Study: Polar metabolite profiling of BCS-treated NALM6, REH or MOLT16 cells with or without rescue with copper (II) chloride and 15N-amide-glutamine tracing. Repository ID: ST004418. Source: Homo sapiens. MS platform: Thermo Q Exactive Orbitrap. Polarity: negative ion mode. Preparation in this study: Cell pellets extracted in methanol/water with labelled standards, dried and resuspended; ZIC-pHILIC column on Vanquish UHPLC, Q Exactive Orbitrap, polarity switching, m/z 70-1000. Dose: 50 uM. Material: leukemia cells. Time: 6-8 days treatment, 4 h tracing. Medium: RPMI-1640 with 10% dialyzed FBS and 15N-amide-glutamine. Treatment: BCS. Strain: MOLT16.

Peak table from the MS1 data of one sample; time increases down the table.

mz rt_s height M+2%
166.056 459 3.6e5 -
426.071 459 3.6e5 -
88.988 459 3.4e5 -
137.037 459 3.4e5 -
145.053 459 2.9e5 -
201.053 459 2.8e5 -
120.058 459 2.7e5 -
245.016 459 2.6e5 -
171.069 459 1.8e5 -
96.960 459 1.7e5 -
199.172 459 1.6e5 -
322.059 459 1.6e5 -
214.037 459 1.5e5 -
586.993 460 1.3e6 -
277.944 460 2.7e5 -
122.993 460 2.2e6 -
273.977 460 1.8e6 -
275.980 460 1.8e6 -
274.001 460 1.7e6 -
276.988 460 1.6e6 8
303.975 460 1.5e6 -
394.938 460 1.3e6 -
196.980 460 1.3e6 -
260.993 460 1.2e6 9
394.944 460 1.1e6 -
109.042 460 8.5e5 -
287.059 460 8.3e5 -
261.981 460 8.1e5 -
232.974 460 8.1e5 -
233.982 460 6.6e5 -
242.982 460 4.9e5 -
227.006 460 4.7e5 -
395.000 460 4.4e5 -
416.948 460 4.2e5 -
258.979 460 4.2e5 -
98.743 460 3.8e5 -
395.172 460 3.8e5 -
164.990 460 3.6e5 -
154.986 460 3.6e5 -
394.753 460 3.5e5 -
106.997 460 3.3e5 -
136.053 460 3.2e5 -
245.982 460 3.1e5 -
245.972 460 3.1e5 -
398.968 460 2.8e5 -
156.014 460 2.5e5 -
394.923 460 2.5e5 -
134.038 460 2.3e5 -
154.964 460 2.3e5 -
122.038 460 2.2e5 -
131.019 460 2.2e5 -
230.982 460 2.2e5 -
114.021 460 2.2e5 -
125.037 460 2.0e5 -
121.042 460 1.9e5 -
82.041 460 1.8e5 -
95.025 460 1.8e5 -
395.015 460 1.7e5 -
161.037 460 1.7e5 -
177.032 460 1.7e5 -
118.043 460 1.7e5 -
277.976 460 1.5e5 -
213.080 460 1.4e5 -
108.005 460 1.3e5 -
151.998 460 1.3e5 -
87.020 462 1.4e5 -
286.920 463 1.3e5 -
458.904 463 1.3e5 -
87.009 466 1.2e6 -
131.019 466 4.4e5 -
128.001 466 3.7e5 -
148.035 466 1.8e5 -
257.031 468 2.1e6 -
162.042 468 1.4e6 -
99.009 468 1.4e6 -
406.044 468 1.4e6 22
233.031 468 1.3e6 -
259.046 468 7.8e5 -
243.052 468 7.6e5 -
192.053 468 7.5e5 -
141.021 468 6.4e5 -
390.037 468 6.0e5 -
476.086 468 5.7e5 -
112.990 468 5.5e5 -
398.058 468 5.0e5 -
505.066 468 4.4e5 -
401.058 468 4.0e5 -
294.994 468 3.9e5 -
168.014 468 3.8e5 -
405.048 468 3.7e5 -
479.086 468 3.6e5 -
419.067 468 3.2e5 -
189.053 468 3.1e5 -
364.053 468 2.9e5 -
425.058 468 2.8e5 -
424.055 468 2.6e5 -
381.032 468 2.6e5 -
286.057 468 2.4e5 -
294.083 468 2.4e5 -
404.045 468 2.4e5 -
291.009 468 2.4e5 -
523.076 468 2.2e5 -
486.111 468 2.1e5 -
575.107 468 2.1e5 -
207.035 468 2.0e5 -
474.087 468 2.0e5 -
249.062 468 1.9e5 -
475.090 468 1.8e5 -
225.041 468 1.8e5 -
199.992 468 1.6e5 -
157.016 468 1.5e5 -
294.010 468 1.5e5 -
584.977 468 1.5e5 -
198.005 468 1.3e5 -
303.975 469 2.0e6 -
426.938 469 1.9e6 -
276.988 469 1.7e6 7
274.001 469 1.3e6 -
394.944 469 1.2e6 -
394.938 469 1.1e6 -
232.974 469 1.1e6 -
261.981 469 1.0e6 -
260.993 469 1.0e6 9
228.014 469 7.6e5 -
394.930 469 4.6e5 -
394.757 469 4.6e5 -
151.982 469 4.4e5 -
380.986 469 3.8e5 -
98.743 469 3.7e5 -
398.955 469 3.1e5 -
395.167 469 2.7e5 -
197.978 469 2.5e5 -
395.007 469 2.3e5 -
428.932 469 1.9e5 -
241.022 469 1.6e5 -
228.997 469 1.4e5 -
118.016 472 6.4e5 -
218.032 472 4.7e5 -
304.049 472 3.2e5 -
183.031 472 2.6e5 -
189.005 472 2.5e5 -
217.036 472 2.2e5 -
229.036 472 2.1e5 -
132.032 472 2.1e5 -
160.027 472 1.7e5 -
193.025 472 1.3e5 -
390.050 473 1.0e6 -
409.044 473 8.8e5 10
249.043 473 2.3e5 -
403.061 474 1.6e6 18
209.031 474 1.1e6 -
201.042 474 9.1e5 -
382.064 474 8.1e5 -
331.049 474 6.1e5 -
381.079 474 5.4e5 -
305.052 474 4.7e5 -
110.026 474 4.5e5 -
151.998 474 4.2e5 -
408.060 474 4.1e5 -
172.959 474 4.0e5 -
303.036 474 4.0e5 -
172.027 474 3.6e5 -
422.004 474 3.4e5 -
409.026 474 3.2e5 -
185.988 474 3.2e5 -
389.054 474 3.1e5 -
159.031 474 3.0e5 -
625.950 474 2.5e5 -
234.063 474 2.4e5 -
262.058 474 2.3e5 -
219.176 474 2.2e5 -
154.949 474 2.1e5 -
372.972 474 2.1e5 -
587.996 474 2.1e5 -
377.073 474 2.0e5 -
325.999 474 1.9e5 -
504.084 474 1.9e5 -
144.032 474 1.7e5 -
96.978 474 1.7e5 -
350.054 474 1.5e5 -
485.127 474 1.5e5 -
217.017 474 1.4e5 -
522.094 474 1.4e5 -
426.071 474 1.4e5 -
80.965 475 1.7e6 -
74.025 475 5.4e5 -
127.005 475 3.8e5 -
96.970 475 2.6e5 -
91.022 475 1.7e5 -
98.025 477 4.4e5 -
165.021 477 2.8e5 -
152.037 477 2.4e5 -
131.036 477 1.5e5 -
113.001 477 1.5e5 -
164.058 477 1.3e5 -
132.020 477 1.3e5 -
130.024 478 3.2e5 -
616.087 478 2.2e5 -
185.113 478 1.7e5 -
106.042 481 1.4e6 -
148.053 481 2.2e5 -
122.038 481 1.6e5 -
229.987 482 5.2e5 -
275.980 482 1.9e5 -
416.948 482 1.7e5 -
273.977 482 1.3e5 -
105.021 483 2.2e6 -
378.049 483 1.7e6 -
362.042 483 1.6e6 -
277.038 483 1.6e6 -
362.055 483 1.1e6 -
380.065 483 8.7e5 -
477.070 483 8.3e5 -
376.051 483 7.2e5 -
433.080 483 6.9e5 -
131.020 483 6.6e5 -
377.053 483 6.3e5 -
380.053 483 6.0e5 -
229.977 483 5.6e5 -
86.025 483 4.9e5 -
151.998 483 4.8e5 -
189.023 483 4.7e5 -
346.079 483 4.5e5 -
276.041 483 4.5e5 47
375.038 483 4.3e5 -
350.976 483 4.0e5 -
336.075 483 3.6e5 -
129.032 483 3.3e5 -
266.999 483 3.1e5 -
99.020 483 3.1e5 -
166.016 483 3.0e5 -
222.063 483 3.0e5 -
100.041 483 2.9e5 -
379.069 483 2.6e5 -
85.005 483 2.5e5 -
95.980 483 2.5e5 -
361.058 483 2.4e5 -
393.050 483 2.2e5 -
476.073 483 2.2e5 -
183.014 483 2.2e5 -
163.019 483 2.1e5 -
432.084 483 2.1e5 -
170.011 483 2.0e5 -
372.080 483 1.9e5 -
174.014 483 1.9e5 -
345.028 483 1.8e5 -
204.052 483 1.8e5 -
374.042 483 1.8e5 -
229.960 483 1.8e5 -
449.075 483 1.6e5 -
333.028 483 1.6e5 -
379.033 483 1.6e5 -
495.081 483 1.6e5 -
334.059 483 1.5e5 -
322.981 483 1.5e5 -
202.037 483 1.5e5 -
211.019 483 1.5e5 -
320.063 483 1.5e5 -
351.038 483 1.4e5 -
332.044 483 1.4e5 -
344.976 483 1.4e5 -
164.040 483 1.3e5 -
395.169 483 1.3e5 -
108.005 483 1.3e5 -
355.053 484 1.0e6 -
370.064 484 1.4e5 -
76.970 484 3.7e5 -
162.971 484 1.8e5 -
327.058 490 1.9e6 -
175.026 490 1.5e6 -
138.988 490 1.2e6 -
291.054 490 9.5e5 -
365.084 490 8.2e5 -
229.987 490 5.3e5 -
353.090 490 5.0e5 -
229.977 490 4.1e5 -
373.071 490 3.6e5 -
377.035 490 3.2e5 -
290.057 490 3.2e5 -
367.070 490 3.1e5 -
535.054 490 2.3e5 -
231.033 490 2.3e5 -
246.062 490 2.1e5 -
233.031 490 2.0e5 -
247.064 490 2.0e5 -
352.094 490 1.9e5 -
273.977 490 1.6e5 -
275.003 490 1.5e5 -
275.980 490 1.4e5 -
562.065 490 1.3e5 -
319.029 490 1.3e5 -
275.022 490 1.3e5 -
263.058 493 1.6e6 -
369.014 493 1.2e6 -
291.053 493 1.2e6 -
355.053 493 1.1e6 -
339.074 493 1.0e6 -
277.038 493 5.8e5 -
293.069 493 3.2e5 -
446.991 493 3.1e5 -
365.054 493 3.1e5 -
262.062 493 2.7e5 -
371.029 493 2.7e5 -
515.035 493 1.9e5 -
219.052 493 1.9e5 -
305.025 493 1.7e5 -
185.970 493 1.5e5 -
366.087 493 1.5e5 -
345.076 493 1.4e5 -
247.027 493 1.4e5 -
261.062 494 1.6e6 -
338.078 494 2.5e5 -
535.054 494 2.5e5 -
377.035 494 2.2e5 -
258.024 494 1.9e5 -
395.045 494 1.4e5 -
316.991 494 2.0e6 -
245.044 494 1.1e6 -
195.052 494 1.1e6 -
117.021 494 1.0e6 -
135.026 494 7.2e5 -
321.045 494 7.0e5 -
283.265 494 3.5e5 -
260.993 494 3.3e5 -
291.073 494 3.2e5 -
351.055 494 3.2e5 -
318.987 494 2.3e5 -
229.959 494 2.2e5 -
331.049 494 2.2e5 -
242.177 494 2.2e5 -
365.013 494 2.0e5 -
315.034 494 1.8e5 -
236.998 494 1.7e5 -
243.052 494 1.6e5 -
343.034 494 1.5e5 -
274.001 494 1.3e5 -
96.970 496 7.7e5 -
328.061 496 6.2e5 -
106.042 496 4.4e5 -
72.993 496 2.3e5 -
189.005 496 2.2e5 -
145.016 497 1.7e6 -
299.062 497 1.1e6 -
329.073 497 8.8e5 -
271.068 497 4.9e5 -
106.997 497 4.3e5 -
88.041 497 3.8e5 -
218.031 497 3.1e5 -
83.014 497 2.7e5 -
128.001 497 2.6e5 -
157.013 497 1.8e5 -
356.056 497 1.7e5 -
373.063 497 1.5e5 -
364.991 500 8.4e5 -
321.045 500 8.1e5 -
229.987 500 4.0e5 -
276.988 500 3.9e5 -
426.955 500 3.8e5 -
171.031 500 3.6e5 -
380.065 500 3.6e5 -
293.050 500 2.9e5 41
664.119 500 2.7e5 -
274.001 500 2.6e5 -
317.995 500 2.1e5 -
242.177 500 2.1e5 -
231.032 500 2.0e5 -
380.053 500 2.0e5 -
275.003 500 1.8e5 -
166.056 500 1.8e5 -
247.064 500 1.6e5 -
291.084 500 1.5e5 -
275.980 500 1.4e5 -
416.948 500 1.4e5 -
507.013 500 1.4e5 -
320.998 502 2.0e6 16
137.036 502 1.9e6 -
336.063 502 1.9e6 -
313.024 502 1.1e6 17
277.038 502 1.1e6 61
135.026 502 1.1e6 -
291.054 502 1.1e6 -
262.062 502 1.1e6 31
339.074 502 1.0e6 -
169.993 502 1.0e6 -
160.993 502 9.1e5 -
353.054 502 8.6e5 -
199.984 502 8.2e5 -
138.987 502 7.9e5 -
175.026 502 7.0e5 -
249.043 502 6.7e5 -
124.000 502 6.7e5 -
229.977 502 6.2e5 -
365.054 502 5.6e5 -
381.049 502 5.5e5 -
350.976 502 4.9e5 -
239.004 502 4.8e5 -
325.095 502 4.6e5 -
277.057 502 4.2e5 -
323.062 502 3.7e5 45
247.027 502 3.5e5 -
